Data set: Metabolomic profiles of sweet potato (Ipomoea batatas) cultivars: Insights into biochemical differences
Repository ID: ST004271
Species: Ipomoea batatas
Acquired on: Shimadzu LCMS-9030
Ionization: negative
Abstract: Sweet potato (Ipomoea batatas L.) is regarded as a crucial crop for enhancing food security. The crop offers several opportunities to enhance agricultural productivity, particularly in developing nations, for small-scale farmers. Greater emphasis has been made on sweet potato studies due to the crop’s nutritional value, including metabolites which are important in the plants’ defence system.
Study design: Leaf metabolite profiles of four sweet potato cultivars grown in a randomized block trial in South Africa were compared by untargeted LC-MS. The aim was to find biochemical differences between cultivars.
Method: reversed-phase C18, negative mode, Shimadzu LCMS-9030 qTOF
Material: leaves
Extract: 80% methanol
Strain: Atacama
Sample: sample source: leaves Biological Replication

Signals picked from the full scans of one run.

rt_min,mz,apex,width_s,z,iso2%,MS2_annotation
5.01,487.2556,1.0e5,6,1,6,
5.02,553.2277,5.9e3,6,1,13,
5.07,445.2450,1.3e4,6,1,8,
5.08,239.0876,8.6e3,9,-,-,
5.17,521.2765,6.5e3,10,-,-,
5.19,459.2030,9.0e3,6,1,9,
5.19,523.2918,7.3e3,10,-,-,
5.32,575.3083,7.1e3,9,1,-,
5.46,493.2214,8.4e3,7,1,-,
5.46,309.2072,7.3e3,6,-,-,
5.46,286.2387,6.7e3,6,-,-,
5.50,447.2394,9.0e3,6,1,-,
5.51,517.1165,5.4e3,6,1,-,
5.52,449.2547,1.5e4,6,1,6,
5.74,291.1966,9.4e3,5,1,-,
6.04,293.2122,4.0e4,6,1,3,
6.08,493.2813,1.7e4,6,1,8,
6.09,461.2547,1.6e4,6,1,-,
6.11,463.2705,3.9e4,6,1,6,
6.13,719.2220,6.3e3,5,-,-,
6.20,557.2973,7.3e3,2,1,11,
6.22,779.3247,5.9e3,16,-,-,
6.23,723.1011,5.2e3,8,-,-,
6.24,722.2406,5.9e3,5,-,-,
6.24,775.2861,1.1e4,15,-,-,
6.24,773.3404,8.1e3,15,-,-,
6.24,722.2128,6.1e3,6,2,-,
6.25,808.3152,8.0e4,15,-,-,
6.25,415.1461,8.4e3,12,1,-,
6.25,722.1528,6.1e3,6,2,-,
6.25,721.3670,7.5e5,15,1,20,
6.25,675.3611,2.9e5,13,1,10,
6.25,711.3377,1.6e5,14,1,40,
6.25,771.3585,2.2e4,13,-,-,
6.25,397.1355,2.0e4,7,1,5,
6.25,721.9655,7.1e3,7,3,-,
6.25,721.9972,6.6e3,7,1,-,
6.25,443.1413,6.3e3,6,1,-,
6.25,722.0634,6.1e3,7,-,-,
6.26,738.3565,1.6e4,13,1,14,
6.26,722.1817,6.1e3,7,-,-,
6.26,721.8985,5.9e3,6,-,-,
6.26,723.2240,5.8e3,7,-,-,
6.26,721.7114,5.1e3,7,1,-,
6.27,721.9315,7.5e3,7,1,21,
6.27,722.1236,6.0e3,6,-,-,
6.27,807.3125,1.6e5,15,-,-,
6.27,809.3165,3.0e4,14,1,-,
6.27,715.3414,7.2e3,14,1,-,
6.27,722.0304,7.7e3,6,-,-,
6.28,772.3621,8.6e3,13,-,-,
6.28,721.8381,7.1e3,6,-,-,
6.29,777.2872,6.0e3,16,-,-,
6.30,776.2892,5.7e3,14,-,-,
6.31,757.3428,5.3e3,15,-,-,
6.34,697.3662,5.7e3,5,1,16,
6.37,793.2968,4.8e4,16,1,-,
6.37,789.3539,3.9e4,15,1,13,
6.38,805.3188,9.7e3,15,-,-,
6.40,723.2532,6.2e3,1,-,-,
6.40,795.3011,9.4e3,16,-,-,
6.44,733.2380,2.1e4,6,1,32,
6.44,819.1840,1.8e4,5,1,-,
6.47,627.2126,6.7e3,3,1,21,
6.48,347.1719,4.3e4,3,1,11,
6.48,337.1431,6.7e3,2,1,43,
6.48,301.1663,5.6e3,3,1,11,
6.48,527.2871,1.3e5,6,1,7,C27H43O10-
6.48,311.2018,2.7e4,5,1,4,
6.48,595.2777,1.4e4,7,-,-,C28H44NaO12-
6.50,596.2810,5.2e3,7,1,-,
6.51,559.7816,7.9e3,4,-,-,
6.51,559.6545,6.6e3,7,-,-,
6.52,559.9275,7.6e3,6,-,-,
6.52,559.8708,7.4e3,3,-,-,
6.52,560.1114,6.6e3,5,2,-,
6.52,559.8996,6.4e3,5,-,-,
6.52,559.7269,6.3e3,4,-,-,
6.52,559.7542,5.0e3,4,3,-,
6.52,559.3139,7.6e5,16,-,-,
6.52,560.3169,4.8e5,13,1,-,
6.52,549.2846,2.2e5,7,1,38,
6.52,513.3079,6.1e4,7,1,7,
6.52,613.2331,2.5e4,6,1,25,
6.52,609.3054,2.5e4,7,1,-,
6.52,502.2949,1.8e4,7,-,-,C25H45NO7P-
6.52,559.8108,8.4e3,6,1,24,
6.52,559.8414,8.4e3,5,1,25,
6.52,559.6188,6.4e3,6,3,-,
6.52,559.6942,6.1e3,6,3,-,
6.52,611.2872,5.9e3,6,1,-,
6.53,277.2174,2.3e4,7,1,-,
6.53,576.3035,1.4e4,6,1,9,
6.53,559.9807,7.1e3,5,-,-,
6.53,560.0054,5.3e3,6,2,-,
6.53,116.9280,1.4e4,40,-,-,
6.53,560.0585,5.2e3,5,2,-,
6.54,130.9438,1.0e4,33,-,-,
6.54,503.2969,5.5e3,15,1,-,
6.55,560.8910,6.3e3,6,-,-,
6.56,687.2326,8.0e3,6,1,34,
6.57,474.2635,2.9e4,6,-,-,LPE 18:3; C23H42NO7P [M-H]-
6.58,677.3766,4.3e4,6,1,11,
6.58,713.3526,3.6e4,6,1,40,
6.58,475.2670,7.7e3,6,1,-,
6.59,723.3823,2.2e5,6,1,11,
6.60,809.3284,2.0e4,5,1,19,
6.60,795.3126,1.1e4,6,1,19,
6.60,791.3701,1.1e4,6,1,-,
6.64,645.2594,2.0e4,14,1,15,
6.65,559.4677,6.4e3,4,-,-,
6.67,631.2434,5.8e3,8,1,-,
6.71,563.2541,5.5e3,8,-,-,
6.73,575.2541,8.5e3,10,1,13,
6.76,544.2666,5.1e3,5,1,-,
6.76,767.3698,5.2e3,5,1,-,
6.77,476.2791,5.9e4,6,1,6,
6.77,689.3534,1.3e4,6,-,-,
6.77,699.3823,8.5e4,5,1,10,
6.77,771.3128,6.1e3,6,1,-,
6.78,653.3765,1.6e4,5,1,9,
6.78,785.3283,1.1e4,5,1,-,
6.80,597.2905,1.4e4,6,-,-,C28H46NaO12-
6.80,629.2282,9.5e3,6,-,-,
6.81,529.3028,1.4e5,6,1,7,C27H45O10-
6.84,265.1481,4.1e4,9,1,7,
6.84,551.2993,2.9e4,6,-,-,
6.85,515.3235,7.7e3,6,1,9,
6.85,561.3290,1.9e5,6,1,9,
6.85,553.2980,1.1e4,6,-,-,
6.86,518.2534,3.8e4,8,-,-,
6.87,504.3105,2.3e4,12,-,-,
6.88,519.2566,9.9e3,8,-,-,
6.89,299.2594,9.2e3,10,-,-,
6.90,397.2600,7.4e3,5,-,-,
6.90,387.2312,6.2e3,6,1,38,
6.91,476.2791,6.3e4,6,1,5,LPE 18:2; C23H44NO7P [M-H]-
6.94,725.3979,3.0e4,5,1,11,
6.94,679.3927,6.0e3,5,1,13,
6.94,715.3690,5.2e3,5,1,47,
6.95,554.3028,1.0e4,6,-,-,
6.95,636.2624,8.4e3,6,-,-,
6.96,650.2779,8.0e3,6,1,-,
6.96,564.3318,1.0e5,6,1,7,C26H50NO7P [M+HCOO]-
6.98,632.3196,7.0e3,6,1,-,
6.99,505.3037,5.0e4,4,1,7,
6.99,573.2904,5.9e3,3,1,-,
7.02,537.3292,5.8e3,4,1,-,
7.05,297.1532,1.7e4,10,1,-,C16H25O3S-
7.06,577.9472,1.1e4,10,-,-,
7.09,579.1281,8.0e3,6,-,-,
7.09,578.7314,5.3e3,10,-,-,
7.09,577.1573,4.9e4,3,-,-,
7.09,579.0539,5.7e3,11,-,-,
7.09,577.8654,1.3e4,10,-,-,
7.09,577.9735,1.0e4,9,-,-,
7.09,579.8416,5.2e3,3,-,-,
7.10,578.0521,8.9e3,11,-,-,
7.11,679.1963,6.5e3,10,-,-,
7.11,578.9024,6.2e3,11,-,-,
7.12,578.2736,5.6e5,17,-,-,
7.12,577.2825,3.4e5,3,-,-,
7.12,577.7448,1.2e4,9,-,-,
7.12,577.8356,1.1e4,10,3,-,
7.12,577.6911,9.9e3,9,-,-,
7.12,577.6190,9.3e3,10,-,-,
7.12,577.6576,8.7e3,11,-,-,
7.12,577.3124,1.0e5,10,1,2,
7.12,580.2739,5.4e4,15,-,-,
7.12,677.1954,2.4e4,8,-,-,
7.12,577.7759,1.2e4,10,3,-,
7.12,577.8058,1.2e4,12,3,-,
7.12,578.7873,6.2e3,11,-,-,
7.13,578.9320,7.2e3,9,-,-,
7.13,577.5787,8.6e3,15,3,-,
7.13,579.2722,2.4e5,13,-,-,
7.13,577.1481,1.0e5,10,-,-,
7.13,678.1979,9.4e3,8,-,-,
7.13,577.9992,8.9e3,11,2,-,
7.13,578.6187,5.1e3,11,1,-,
7.14,577.8932,9.7e3,12,2,-,
7.14,693.1990,7.7e3,8,-,-,
7.14,581.2756,1.2e4,15,-,-,
7.15,578.0277,9.7e3,10,2,-,
7.15,577.2698,8.1e5,23,-,-,
7.15,595.2802,1.2e4,13,-,-,
7.15,579.0210,7.1e3,8,-,-,
7.15,577.7161,5.9e3,13,-,-,
7.16,579.0904,7.8e3,10,-,-,
7.16,578.8211,7.4e3,11,-,-,
7.16,593.2745,1.5e5,13,1,-,LPI 18:3; C27H47O12P [M-H]-
7.16,578.8713,7.1e3,8,-,-,
7.18,578.9584,6.0e3,13,-,-,
7.22,563.3448,8.3e3,5,-,-,
7.26,577.7758,5.8e3,5,-,-,
7.26,646.2608,1.2e4,23,-,-,
7.28,553.2699,1.4e4,14,-,-,C25H45O11S-
7.29,520.2692,3.1e4,9,1,7,
7.29,577.1639,2.3e4,2,-,-,
7.31,645.2574,3.3e4,24,-,-,
